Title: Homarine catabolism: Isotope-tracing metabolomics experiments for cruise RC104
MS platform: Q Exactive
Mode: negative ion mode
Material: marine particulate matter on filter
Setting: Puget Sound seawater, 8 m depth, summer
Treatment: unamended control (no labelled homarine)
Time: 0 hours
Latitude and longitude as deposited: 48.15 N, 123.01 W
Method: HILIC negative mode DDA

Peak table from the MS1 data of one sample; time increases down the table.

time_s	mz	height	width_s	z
620	127.9422	1.4e4	15	-
621	167.0121	8.4e4	47	-
621	130.9560	4.1e4	74	-
621	184.0064	3.6e4	23	-
621	96.7222	2.4e4	29	-
621	106.9214	2.0e4	29	-
621	123.6892	1.1e4	27	-
623	250.0483	5.2e4	50	-
623	96.9858	2.5e4	17	-
623	118.9504	1.5e4	20	-
623	119.0337	1.4e4	67	-
624	125.9451	3.4e4	27	-
626	110.8977	3.7e4	61	-
626	136.8606	2.8e4	24	-
626	187.0606	1.3e4	24	-
626	98.9834	1.2e4	17	-
627	100.9697	4.0e4	58	-
627	161.9017	3.4e4	34	-
627	130.0497	2.8e4	39	-
629	91.0288	8.0e4	10	-
629	145.0508	7.9e4	8	-
629	92.0240	7.4e4	8	-
629	120.0554	6.7e4	10	-
629	157.0508	5.6e4	6	-
629	63.9912	5.5e4	56	-
629	136.0503	5.1e4	14	-
629	171.0667	4.9e4	6	-
629	130.0398	4.8e4	11	-
629	148.0505	4.8e4	7	-
629	121.0507	4.6e4	14	-
629	163.0614	4.4e4	11	-
629	159.0667	3.9e4	10	-
629	160.9049	2.9e4	38	-
629	93.0081	2.8e4	59	-
629	162.0662	2.2e4	13	-
629	99.0184	2.0e4	8	-
629	97.9727	1.7e4	36	-
629	111.0187	1.6e4	27	-
629	61.0035	1.6e4	40	-
629	160.0506	1.3e4	8	-
629	123.6673	1.1e4	31	-
630	131.0351	6.2e4	7	-
630	110.9331	5.1e4	21	-
630	133.0507	4.8e4	7	-
630	184.0065	3.9e4	36	-
630	87.0074	3.1e4	77	-
630	166.8336	2.7e4	34	-
630	136.8796	2.6e4	53	-
630	96.9518	2.5e4	32	-
630	105.0180	2.4e4	38	-
630	197.9571	1.8e4	52	-
630	115.0023	1.6e4	20	-
630	61.0261	1.3e4	17	-
630	227.8092	1.3e4	6	-
630	97.0393	1.3e4	8	-
630	143.0338	1.2e4	30	-
632	84.0077	6.9e4	99	-
632	107.0237	4.1e4	8	-
632	169.8341	2.6e4	11	-
632	111.0550	1.8e4	11	-
632	121.0394	1.8e4	21	-
632	157.0095	1.8e4	18	-
632	123.6920	1.6e4	13	-
632	61.9780	1.6e4	36	-
634	96.9208	7.8e4	14	-
634	211.2785	2.4e4	11	-
634	97.2155	2.3e4	31	-
634	100.0026	1.4e4	43	-
635	338.9656	2.0e4	20	-
635	213.8620	1.1e4	13	-
636	95.9564	3.3e4	38	-
636	174.8277	2.0e4	13	-
636	340.9626	2.0e4	17	-
636	240.7891	2.0e4	40	-
638	217.0477	5.2e4	18	-
638	214.8584	5.0e4	37	-
638	219.0448	2.8e4	13	-
638	181.0708	2.3e4	16	-
638	242.7862	1.6e4	37	-
639	102.0183	3.0e4	44	-
639	190.8441	1.9e4	33	-
639	130.9949	1.4e4	13	-
640	61.0168	7.9e4	6	-
640	116.0340	2.3e4	24	-
640	238.7919	1.5e4	19	-
641	145.0508	5.5e4	15	-
641	253.0924	4.9e4	18	-
641	211.2789	2.6e4	11	-
641	96.9859	2.5e4	21	-
641	97.0184	2.4e4	6	-
641	62.9840	2.4e4	40	-
641	186.9238	2.4e4	19	-
641	207.8458	1.7e4	17	-
641	160.8427	1.6e4	4	-
641	398.9088	1.6e4	16	-
641	161.8413	1.4e4	19	-
642	148.8627	7.3e4	59	-
642	168.8836	2.0e4	42	-
642	116.9164	2.0e4	62	-
642	138.0184	1.8e4	16	-
